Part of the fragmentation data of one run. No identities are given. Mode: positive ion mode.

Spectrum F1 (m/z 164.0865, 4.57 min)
106.044: 8, 105.040: 100,
95.054: 31, 77.043: 21

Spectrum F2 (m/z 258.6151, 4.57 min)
233.045: 4, 229.047: 3,
216.035: 6, 215.033: 65,
211.037: 5, 198.026: 5,
197.021: 40, 179.010: 23,
164.086: 4, 163.083: 36,
160.999: 9, 106.043: 10,
105.039: 100, 95.054: 5,
77.043: 3

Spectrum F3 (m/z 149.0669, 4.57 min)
149.068: 12, 106.044: 7,
105.040: 100, 95.053: 33,
91.059: 3, 77.042: 18

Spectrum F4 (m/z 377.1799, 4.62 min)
319.065: 3, 314.113: 4,
313.110: 30, 296.103: 7,
295.099: 50, 277.088: 10,
259.116: 5, 258.114: 100,
255.067: 5, 233.045: 5,
216.037: 5, 215.033: 64,
209.079: 11, 206.099: 11,
198.025: 3, 197.093: 22,
197.022: 41, 191.069: 11,
179.011: 21, 173.057: 3,
160.999: 9, 157.060: 3,
154.083: 3, 145.078: 9,
105.039: 23

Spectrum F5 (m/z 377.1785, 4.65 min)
319.067: 3, 314.112: 4,
313.110: 34, 296.103: 9,
295.099: 64, 277.087: 11,
259.116: 7, 258.114: 100,
255.065: 7, 237.056: 4,
233.044: 6, 216.036: 7,
215.033: 81, 209.078: 12,
207.063: 4, 206.098: 15,
198.025: 5, 197.093: 23,
197.021: 48, 191.068: 12,
189.052: 3, 179.010: 27,
173.056: 3, 166.065: 3,
163.083: 4, 160.998: 9,
145.077: 11, 105.039: 31

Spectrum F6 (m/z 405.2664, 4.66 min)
403.227: 15, 403.185: 14,
387.256: 19, 369.240: 15,
275.158: 8, 245.150: 94,
227.138: 47, 218.157: 10,
217.153: 80, 215.031: 16,
189.121: 66, 171.109: 42,
164.082: 8, 163.083: 12,
153.098: 20, 149.103: 15,
149.066: 22, 143.111: 11,
126.103: 10, 125.102: 100,
109.108: 9, 107.091: 29,
105.040: 17, 97.105: 39,
95.055: 7, 83.091: 12,
81.075: 8, 79.060: 8

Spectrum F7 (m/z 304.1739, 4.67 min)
295.098: 10, 287.129: 57,
271.130: 6, 269.117: 39,
253.120: 7, 251.111: 7,
251.086: 7, 247.097: 37,
243.100: 11, 231.099: 17,
230.089: 5, 229.083: 17,
217.084: 9, 216.034: 10,
215.032: 100, 213.087: 6,
211.069: 5, 209.077: 9,
207.108: 5, 197.021: 50,
191.071: 11, 189.050: 8,
179.009: 32, 160.998: 12,
149.065: 7, 149.018: 7,
135.086: 5, 105.038: 38

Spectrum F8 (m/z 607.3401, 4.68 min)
607.338: 7, 605.352: 4,
389.226: 4, 388.225: 21,
387.221: 100, 370.212: 5,
369.210: 33, 367.222: 5,
367.157: 4, 366.153: 11,
365.151: 12, 351.198: 12,
295.239: 7, 287.128: 8,
277.228: 10, 269.119: 6,
262.124: 3, 261.121: 7,
247.096: 4, 151.118: 3

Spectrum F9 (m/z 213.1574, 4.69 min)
150.069: 7, 149.138: 3,
149.066: 37, 135.123: 6,
133.106: 5, 131.091: 8,
121.107: 5, 119.090: 4,
117.075: 4, 107.090: 12,
106.043: 8, 105.075: 8,
105.039: 100, 97.069: 4,
95.090: 7, 95.054: 17,
93.075: 12, 91.058: 11,
81.074: 16, 79.058: 12,
77.043: 8, 67.059: 6

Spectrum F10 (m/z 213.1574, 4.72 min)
150.069: 6, 149.066: 45,
107.091: 8, 106.042: 8,
105.075: 3, 105.038: 100,
95.054: 14, 93.074: 4,
91.056: 3, 81.075: 10,
79.060: 4, 77.043: 8

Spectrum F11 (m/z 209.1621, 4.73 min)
150.070: 3, 149.067: 56,
109.107: 3, 106.043: 5,
105.072: 3, 105.039: 100,
95.054: 15, 77.042: 4

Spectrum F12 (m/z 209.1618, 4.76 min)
193.086: 5, 169.082: 7,
149.066: 54, 106.043: 5,
105.038: 100, 95.053: 14,
77.043: 7

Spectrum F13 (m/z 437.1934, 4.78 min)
437.188: 7, 435.287: 10,
435.255: 6, 435.179: 100,
377.172: 11, 317.148: 4,
235.142: 12, 175.118: 7

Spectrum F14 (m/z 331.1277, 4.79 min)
331.127: 31, 150.069: 8,
149.065: 100, 109.107: 4,
105.038: 30, 95.089: 4

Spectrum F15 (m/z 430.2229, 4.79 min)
427.274: 5, 247.124: 5,
245.148: 10, 236.144: 6,
235.142: 60, 227.138: 11,
193.092: 5, 189.121: 6,
175.119: 32, 163.083: 3,
159.071: 4, 157.109: 6,
153.097: 5, 150.071: 8,
149.066: 100, 147.124: 3,
142.086: 4, 135.087: 4,
133.107: 11, 131.090: 5,
125.100: 8, 121.107: 3,
117.075: 5, 113.064: 5,
105.075: 4, 105.038: 13,
89.064: 5, 81.073: 4

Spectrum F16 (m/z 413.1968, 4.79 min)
411.255: 5, 369.211: 4,
227.136: 6, 215.030: 7,
209.124: 5, 207.147: 5,
197.023: 7, 189.119: 9,
189.101: 6, 175.118: 12,
167.115: 7, 163.082: 5,
157.105: 6, 151.118: 5,
150.071: 7, 149.103: 5,
149.066: 100, 147.085: 6,
133.106: 7, 131.091: 8,
125.101: 12, 117.074: 7,
109.066: 6, 105.076: 5,
105.039: 25, 97.106: 8,
93.075: 5, 91.059: 5

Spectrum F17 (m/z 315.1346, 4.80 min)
150.070: 10, 149.066: 100,
105.038: 37

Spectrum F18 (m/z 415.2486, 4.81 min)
415.248: 28, 261.122: 16,
259.104: 9, 228.141: 6,
227.136: 32, 190.124: 6,
189.120: 48, 175.120: 6,
171.109: 47, 153.098: 10,
149.066: 28, 147.122: 8,
143.112: 12, 135.085: 13,
127.118: 6, 126.104: 15,
125.102: 100, 121.106: 7,
117.074: 6, 111.085: 9,
107.089: 29, 105.039: 11,
97.105: 62, 95.053: 6,
93.074: 6, 83.090: 24,
81.074: 11, 79.060: 6

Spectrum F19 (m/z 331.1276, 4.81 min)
331.129: 6, 215.032: 5,
177.097: 3, 150.069: 11,
149.066: 100, 109.107: 5,
105.038: 26

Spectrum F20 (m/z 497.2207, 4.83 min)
497.217: 6, 437.194: 7,
377.171: 5, 262.123: 12,
261.119: 100, 260.108: 7,
259.104: 38, 133.107: 3

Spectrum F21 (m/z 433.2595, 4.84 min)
431.312: 10, 431.256: 10,
431.223: 12, 415.248: 11,
397.243: 11, 259.162: 7,
246.152: 15, 245.148: 100,
235.142: 7, 235.100: 8,
228.141: 9, 227.137: 76,
190.126: 6, 189.119: 60,
175.117: 9, 172.113: 8,
171.108: 28, 163.082: 8,
153.099: 9, 149.066: 11,
135.087: 11, 133.105: 8,
126.105: 9, 125.101: 84,
109.106: 8, 107.093: 11,
105.037: 7, 97.105: 23

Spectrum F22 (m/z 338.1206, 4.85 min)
338.123: 100, 336.238: 38,
335.222: 24, 319.257: 33,
267.065: 27, 215.030: 67,
212.994: 34, 197.020: 41,
195.115: 25, 177.076: 28,
167.111: 25, 163.083: 28,
155.113: 24, 151.117: 45,
150.990: 58, 150.067: 29,
149.102: 55, 137.103: 24,
135.086: 49, 125.066: 28,
119.091: 38, 113.062: 27,
109.068: 38, 107.092: 31,
107.054: 24, 105.037: 26,
95.091: 36, 91.058: 43

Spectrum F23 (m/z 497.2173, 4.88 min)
497.215: 19, 495.309: 3,
438.199: 5, 437.195: 15,
377.170: 15, 317.147: 6,
262.123: 10, 261.119: 100,
259.105: 6, 235.142: 9,
175.117: 4, 133.106: 5

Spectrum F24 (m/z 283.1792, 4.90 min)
263.090: 4, 245.078: 4,
215.037: 4, 197.018: 4,
195.194: 4, 189.134: 4,
147.087: 16, 133.069: 9,
124.045: 3, 123.085: 4,
121.069: 3, 108.057: 5,
107.053: 100, 105.038: 11,
99.051: 4, 95.089: 3,
95.055: 5

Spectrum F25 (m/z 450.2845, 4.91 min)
448.295: 12, 448.268: 10,
447.251: 32, 416.254: 7,
415.247: 32, 397.237: 25,
333.179: 8, 245.146: 59,
228.137: 11, 227.136: 100,
215.031: 8, 213.121: 7,
197.019: 6, 189.119: 35,
171.107: 24, 163.080: 10,
153.098: 7, 151.078: 6,
143.111: 10, 133.107: 6,
127.080: 6, 125.101: 34,
107.090: 13, 105.038: 14,
99.049: 6, 97.106: 19,
97.069: 8, 83.089: 9

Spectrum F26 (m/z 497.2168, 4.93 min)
497.215: 23, 495.313: 4,
495.271: 3, 438.197: 5,
437.194: 20, 378.169: 3,
377.169: 14, 317.145: 8,
262.122: 9, 261.119: 100,
259.105: 6, 236.145: 3,
235.141: 14, 175.118: 6,
155.114: 3, 133.106: 6

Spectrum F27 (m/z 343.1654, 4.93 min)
293.222: 8, 277.153: 11,
211.141: 6, 204.050: 18,
197.022: 5, 193.130: 5,
188.077: 10, 164.084: 9,
163.117: 6, 163.082: 100,
158.100: 8, 157.093: 29,
156.087: 95, 155.078: 11,
154.071: 16, 153.096: 6,
141.062: 9, 139.117: 5,
137.101: 7, 135.123: 7,
129.075: 6, 124.091: 6,
123.084: 21, 119.092: 6,
107.089: 6, 106.042: 5,
105.037: 99, 95.054: 6

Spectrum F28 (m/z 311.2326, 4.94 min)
293.222: 26, 193.128: 9,
165.133: 16, 163.117: 17,
151.116: 11, 149.101: 17,
149.066: 100, 147.123: 13,
145.107: 12, 139.116: 12,
135.122: 13, 133.105: 16,
131.091: 10, 125.102: 18,
125.065: 13, 123.086: 13,
121.105: 10, 119.090: 10,
109.106: 19, 107.089: 25,
105.074: 15, 105.038: 69,
97.105: 10, 95.088: 12,
93.074: 22, 83.052: 10,
81.074: 13, 79.057: 12

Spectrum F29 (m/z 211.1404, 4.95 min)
150.068: 5, 149.066: 55,
129.074: 3, 106.041: 9,
105.074: 5, 105.038: 100,
95.054: 10, 91.059: 4,
81.037: 3, 77.042: 7

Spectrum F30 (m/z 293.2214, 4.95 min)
293.221: 100, 277.228: 9,
229.083: 11, 215.031: 27,
197.021: 10, 179.011: 11,
163.116: 14, 151.118: 45,
149.100: 13, 149.066: 8,
145.106: 14, 135.123: 10,
135.084: 10, 133.106: 17,
133.068: 9, 131.091: 12,
125.064: 15, 123.085: 8,
121.105: 11, 121.070: 15,
109.105: 10, 109.068: 10,
107.055: 20, 105.074: 15,
95.088: 19, 95.053: 27,
93.073: 20, 79.058: 20

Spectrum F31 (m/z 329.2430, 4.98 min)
293.221: 24, 211.141: 18,
193.130: 20, 177.136: 6,
175.119: 9, 163.117: 7,
157.129: 15, 157.108: 8,
151.119: 11, 149.100: 9,
149.065: 100, 147.122: 6,
139.117: 16, 137.102: 6,
135.121: 6, 133.107: 11,
131.090: 7, 125.101: 11,
121.106: 11, 109.104: 12,
107.089: 15, 105.074: 7,
105.038: 24, 99.084: 7,
95.090: 10, 93.075: 10,
83.089: 6, 81.073: 6

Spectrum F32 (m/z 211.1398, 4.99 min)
150.069: 5, 149.065: 51,
121.105: 3, 106.041: 8,
105.074: 5, 105.038: 100,
95.052: 13, 91.058: 6,
83.053: 5, 81.073: 3,
79.058: 6, 77.042: 5

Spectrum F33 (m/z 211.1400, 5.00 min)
150.069: 4, 149.065: 43,
106.041: 5, 105.074: 6,
105.038: 100, 95.089: 4,
95.053: 16, 91.057: 9,
83.053: 3, 81.074: 4,
81.038: 6, 79.057: 5,
77.042: 8

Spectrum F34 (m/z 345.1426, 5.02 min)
345.143: 9, 293.218: 12,
291.205: 4, 247.091: 6,
229.084: 5, 211.142: 8,
193.129: 6, 179.076: 15,
164.085: 14, 163.082: 98,
161.099: 5, 157.127: 5,
155.111: 6, 149.065: 10,
139.117: 4, 135.086: 6,
135.049: 10, 133.107: 6,
125.101: 6, 123.084: 6,
121.105: 4, 119.091: 5,
109.105: 10, 107.090: 4,
106.041: 10, 105.037: 100,
97.070: 5, 95.088: 5

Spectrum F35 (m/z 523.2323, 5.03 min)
523.233: 100, 521.358: 63,
520.351: 12, 520.315: 18,
465.213: 6, 464.212: 24,
463.208: 69, 404.193: 10,
403.186: 44, 387.218: 7,
344.168: 6, 343.163: 15,
295.095: 5, 283.137: 9,
261.120: 13, 247.093: 10,
223.118: 7, 215.032: 5,
202.138: 6, 201.135: 25,
183.123: 7, 163.079: 6,
159.123: 7, 155.092: 6,
143.090: 8, 125.102: 8,
123.084: 6, 117.074: 17

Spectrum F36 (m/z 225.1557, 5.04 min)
225.156: 100, 219.097: 7,
217.083: 7, 210.132: 18,
203.068: 4, 195.107: 17,
193.045: 4, 177.097: 19,
175.033: 5, 173.057: 5,
163.034: 5, 151.118: 5,
150.986: 4, 149.063: 17,
145.104: 4, 133.106: 4,
132.964: 4, 123.086: 6,
121.103: 4, 109.068: 5,
107.090: 11, 105.037: 13,
95.089: 9, 77.042: 4

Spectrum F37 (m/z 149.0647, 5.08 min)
149.065: 19, 106.040: 4,
105.038: 100, 96.056: 4,
95.053: 39, 77.042: 32

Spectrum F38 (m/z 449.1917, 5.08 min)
449.191: 100, 447.288: 9,
447.246: 12, 351.220: 3,
334.110: 6, 333.104: 24,
271.212: 7, 245.144: 5,
241.151: 2, 233.086: 3,
229.080: 2, 227.134: 3,
203.136: 3, 197.018: 2,
193.126: 3, 191.111: 4,
189.117: 5, 153.097: 2,
149.100: 2, 139.117: 6,
135.084: 2, 133.069: 10,
125.100: 5, 121.106: 2,
109.106: 2, 105.075: 2,
105.037: 2, 95.089: 3

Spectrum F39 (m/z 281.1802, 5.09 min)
239.115: 8, 225.099: 21,
215.029: 7, 213.097: 22,
212.084: 17, 211.082: 100,
199.083: 39, 197.068: 8,
183.086: 11, 165.075: 6,
149.065: 5, 147.086: 10,
145.069: 11, 143.092: 7,
133.069: 34, 131.091: 9,
130.081: 9, 129.073: 9,
123.048: 9, 121.105: 6,
119.090: 7, 117.074: 16,
107.053: 40, 105.073: 10,
105.038: 15, 95.090: 7,
91.058: 6, 79.058: 6

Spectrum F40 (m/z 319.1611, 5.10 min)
319.161: 100, 245.079: 4,
215.030: 5, 197.121: 21,
197.017: 4, 196.086: 3,
163.078: 3, 151.073: 6,
150.067: 9, 149.104: 3,
149.063: 8, 145.070: 3,
131.087: 3, 125.101: 3,
107.091: 4, 106.044: 5,
105.075: 4, 105.038: 8,
95.088: 7, 95.054: 3,
81.071: 3

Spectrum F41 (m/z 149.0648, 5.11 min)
149.064: 18, 106.042: 8,
105.038: 100, 96.055: 4,
95.053: 37, 77.042: 19

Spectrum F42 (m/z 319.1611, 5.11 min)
319.161: 100, 247.097: 4,
215.029: 12, 197.121: 15,
197.014: 6, 161.102: 5,
151.071: 10, 150.065: 5,
149.065: 15, 135.000: 4,
125.100: 4, 123.084: 4,
123.048: 5, 119.089: 5,
107.088: 4, 106.042: 4,
105.037: 10, 95.052: 5,
93.076: 5, 91.058: 4

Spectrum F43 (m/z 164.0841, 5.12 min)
121.047: 4, 106.050: 11,
105.039: 100, 95.052: 43,
84.963: 4, 77.042: 29

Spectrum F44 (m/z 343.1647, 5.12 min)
263.211: 7, 226.219: 4,
197.021: 4, 164.084: 11,
163.118: 4, 163.080: 85,
149.062: 6, 145.106: 5,
137.100: 6, 135.121: 4,
133.106: 6, 121.105: 5,
111.085: 3, 109.106: 3,
107.089: 6, 106.040: 10,
105.037: 100, 95.089: 7,
95.051: 3, 93.073: 7

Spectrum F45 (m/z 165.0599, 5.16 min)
165.060: 12, 122.037: 6,
121.033: 100, 111.048: 4,
106.042: 7, 105.038: 50,
95.052: 33, 84.962: 8,
77.042: 13

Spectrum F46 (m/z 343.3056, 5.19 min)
241.243: 14, 240.239: 100,
183.179: 5, 163.080: 11,
105.037: 13

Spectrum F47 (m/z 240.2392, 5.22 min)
240.240: 11, 163.081: 21,
106.040: 9, 105.037: 100,
95.053: 5

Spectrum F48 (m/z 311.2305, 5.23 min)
309.256: 8, 309.210: 6,
309.145: 6, 275.207: 9,
249.191: 8, 215.030: 5,
197.020: 9, 191.148: 6,
163.117: 8, 151.114: 7,
149.101: 9, 149.064: 100,
147.089: 7, 137.063: 9,
135.121: 6, 133.103: 9,
121.105: 6, 119.089: 11,
109.103: 8, 109.068: 7,
107.088: 13, 105.073: 7,
105.037: 56, 97.068: 6,
95.089: 11, 95.052: 11,
93.073: 10, 81.074: 8

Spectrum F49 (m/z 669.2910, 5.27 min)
669.290: 100, 667.370: 5,
611.274: 7, 610.272: 22,
609.268: 67, 550.241: 10,
549.244: 27, 490.224: 6,
489.221: 20, 429.201: 10,
369.179: 5, 354.113: 13,
353.239: 7, 353.205: 7,
353.108: 68, 347.194: 4,
338.117: 15, 337.209: 4,
337.114: 81, 336.234: 5,
335.228: 4, 335.191: 4,
287.170: 5, 228.154: 4,
227.150: 23, 169.106: 9,
163.116: 3, 95.052: 5

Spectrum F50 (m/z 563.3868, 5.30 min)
563.388: 100, 561.352: 16,
561.221: 1, 560.347: 2,
505.326: 1, 503.306: 1,
415.242: 2, 397.234: 2,
373.197: 2, 371.184: 2,
355.188: 2, 353.209: 1,
351.224: 2, 351.191: 1,
337.116: 2, 333.176: 1,
323.190: 3, 275.090: 1,
261.115: 3, 245.148: 2,
227.134: 9, 213.120: 1,
193.128: 1, 189.118: 2,
171.106: 2, 159.122: 1,
125.101: 3, 119.091: 1

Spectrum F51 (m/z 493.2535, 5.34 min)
493.254: 100, 491.313: 42,
491.277: 31, 490.295: 7,
433.268: 6, 385.150: 7,
303.200: 5, 285.075: 11,
277.184: 7, 267.057: 10,
247.093: 6, 193.131: 5,
191.110: 6, 183.110: 6,
175.116: 6, 165.134: 6,
161.101: 7, 155.110: 7,
153.096: 9, 151.117: 9,
149.101: 6, 147.123: 5,
147.087: 6, 125.101: 6,
121.067: 5, 109.106: 8,
107.090: 7, 105.034: 6

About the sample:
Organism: Homo sapiens
MS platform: maXis
Preparation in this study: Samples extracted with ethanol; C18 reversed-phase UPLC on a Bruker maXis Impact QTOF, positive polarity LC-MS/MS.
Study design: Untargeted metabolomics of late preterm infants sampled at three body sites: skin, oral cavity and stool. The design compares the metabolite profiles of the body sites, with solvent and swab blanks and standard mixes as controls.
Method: C18 RP-UPLC maXis Impact positive mode
Material: oral cavity swab
Clinical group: healthy late preterm infant
Repository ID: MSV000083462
